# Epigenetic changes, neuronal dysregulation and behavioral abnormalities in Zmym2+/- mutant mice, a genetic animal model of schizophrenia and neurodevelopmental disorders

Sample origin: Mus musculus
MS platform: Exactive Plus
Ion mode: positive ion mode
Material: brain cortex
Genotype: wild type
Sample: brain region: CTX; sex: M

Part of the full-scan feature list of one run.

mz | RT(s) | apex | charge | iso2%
808.739 | 700 | 9.1e5 | 1 | -
796.739 | 702 | 1.4e6 | - | -
797.742 | 703 | 8.3e5 | 1 | -
801.694 | 703 | 8.2e5 | - | -
880.718 | 704 | 2.8e6 | 1 | 22
885.673 | 704 | 1.3e6 | 1 | 23
894.734 | 704 | 1.1e6 | 1 | -
980.278 | 704 | 8.1e5 | 1 | 82
896.771 | 705 | 2.2e6 | 1 | 22
901.725 | 705 | 1.3e6 | 1 | 22
369.351 | 709 | 8.0e5 | 1 | -
827.709 | 709 | 8.8e5 | 1 | 20
822.754 | 710 | 1.6e6 | 1 | -
922.785 | 711 | 2.1e6 | 1 | 21
927.741 | 711 | 1.2e6 | 1 | 24
810.754 | 711 | 1.4e6 | 1 | 15
848.770 | 713 | 1.0e6 | 1 | -
874.786 | 718 | 9.5e5 | 1 | -
836.770 | 718 | 7.4e5 | - | -
838.785 | 721 | 9.4e5 | 1 | -
824.770 | 721 | 3.5e6 | 1 | 18
829.725 | 721 | 1.9e6 | 1 | 16
924.801 | 724 | 1.6e6 | 1 | 22
289.293 | 724 | 1.1e6 | - | -
929.756 | 724 | 9.8e5 | 1 | 23
855.741 | 727 | 1.9e6 | 1 | 20
864.801 | 727 | 8.0e5 | 1 | 19
850.786 | 727 | 3.1e6 | 1 | 19
900.802 | 730 | 8.8e5 | 1 | 26
876.802 | 733 | 2.0e6 | 1 | 20
881.757 | 733 | 1.2e6 | 1 | 21
369.352 | 734 | 7.3e5 | 1 | -
902.817 | 739 | 1.2e6 | 1 | 20
907.772 | 739 | 8.3e5 | 1 | 18
857.757 | 742 | 1.5e6 | 1 | 17
852.802 | 742 | 2.5e6 | 1 | 18
878.817 | 748 | 1.7e6 | 1 | 21
883.773 | 748 | 1.1e6 | 1 | 19
880.833 | 764 | 8.4e5 | 1 | 20
316.321 | 776 | 2.2e6 | - | -
288.290 | 801 | 5.9e6 | - | -
237.075 | 814 | 1.2e6 | - | -
236.072 | 816 | 1.1e7 | - | -
228.933 | 864 | 1.2e6 | 1 | -
